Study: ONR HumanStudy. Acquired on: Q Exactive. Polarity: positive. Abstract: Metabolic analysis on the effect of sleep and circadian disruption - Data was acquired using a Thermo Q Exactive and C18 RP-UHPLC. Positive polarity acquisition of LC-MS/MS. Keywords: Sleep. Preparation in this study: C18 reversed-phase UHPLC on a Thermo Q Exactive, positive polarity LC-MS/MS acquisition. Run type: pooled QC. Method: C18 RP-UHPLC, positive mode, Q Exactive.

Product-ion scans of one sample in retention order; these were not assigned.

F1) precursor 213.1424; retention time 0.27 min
mz	Abundance
55.935	4.7
88.968	10.1
90.948	5.4
105.935	17.1
107.950	4.4
113.964	12.3
123.945	12.9
125.961	6.4
128.951	100.0
130.966	5.1
131.974	5.5
146.961	74.6
148.977	9.6
149.961	19.3
167.971	10.0
172.977	12.8
190.998	6.9
213.142	4.9

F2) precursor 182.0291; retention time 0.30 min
mz	Abundance
56.943	2.3
72.937	14.6
80.945	2.3
90.948	8.7
105.963	1.7
113.964	89.5
116.966	12.6
130.982	14.0
131.974	41.6
141.959	20.9
144.997	10.7
148.977	2.5
156.997	6.1
158.017	3.4
159.013	100.0
159.969	26.4
160.013	11.9
161.009	4.2

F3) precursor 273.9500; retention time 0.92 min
mz	Abundance
50.048	5.2
84.960	31.6
176.940	12.9
177.019	8.7
204.936	10.0
211.930	44.5
220.012	8.2
229.936	9.6
232.928	100.0
234.951	96.6
242.924	8.0
250.942	53.3
252.876	9.5
255.801	7.8
256.908	10.3
257.970	13.0
270.927	8.6

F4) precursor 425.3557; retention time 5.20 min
mz	Abundance
57.071	5.7
80.948	5.0
95.016	19.3
104.017	5.1
121.066	7.6
133.087	5.7
165.093	5.0
170.826	4.9
425.355	100.0

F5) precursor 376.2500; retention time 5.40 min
mz	Abundance
74.878	5.9
83.086	7.0
90.977	28.1
95.063	5.3
98.856	6.6
127.023	5.9
158.965	7.7
284.237	9.4
330.239	51.6
376.246	100.0

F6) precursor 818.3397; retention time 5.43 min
mz	Abundance
54.959	2.7
57.034	13.6
110.910	3.5
131.034	100.0
154.169	3.9
173.099	14.1
184.076	23.0
219.105	5.6
255.300	3.4
265.106	42.2
351.113	3.6

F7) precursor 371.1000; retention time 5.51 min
mz	Abundance
69.070	1.7
73.047	6.7
81.070	1.4
90.977	73.2
91.057	25.0
95.086	3.0
97.102	2.0
109.102	2.4
136.044	1.3
184.891	1.4
268.982	2.9
285.009	10.5
286.014	3.2
303.024	1.3
325.211	4.9
327.226	100.0
329.247	1.4
355.070	5.5

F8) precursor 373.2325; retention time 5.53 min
mz	Abundance
90.977	86.7
91.058	3.7
327.173	3.3
327.226	100.0
328.230	23.7
329.247	4.5
373.233	21.8

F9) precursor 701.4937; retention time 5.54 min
mz	Abundance
89.060	1.4
90.977	41.4
91.058	2.1
184.076	1.9
327.226	71.8
328.229	13.4
351.258	1.2
373.189	5.4
373.232	100.0
374.236	23.2
375.243	1.6

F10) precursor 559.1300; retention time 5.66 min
mz	Abundance
73.048	5.5
91.057	15.0
93.055	5.6
223.066	4.7
224.068	5.4
225.044	2.7
225.065	9.0
226.043	3.1
227.063	2.7
287.012	6.1
288.010	3.5
301.065	6.0
357.075	10.5
358.068	8.7
359.067	12.6
360.074	7.7
375.103	6.2
559.131	100.0

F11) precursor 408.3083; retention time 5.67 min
mz	Abundance
81.019	100.0
94.026	34.9
108.042	8.8
113.008	3.3
122.058	5.9
136.073	9.9
150.089	12.6
164.105	14.0
178.120	13.5
192.136	9.1
206.151	12.4
220.167	4.4
221.175	14.0
236.162	12.6
248.162	4.8
250.177	57.1
251.181	9.7
266.172	9.3

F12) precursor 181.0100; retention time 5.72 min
mz	Abundance
57.936	3.4
98.961	8.5
112.967	1.4
113.964	12.0
116.972	100.0
117.981	1.6
118.967	20.1
125.973	2.3
131.974	6.8
139.076	1.6
139.988	73.5
140.070	4.9
140.996	10.3
141.960	1.6
141.983	11.0
148.962	5.6
159.971	4.5
171.979	1.6
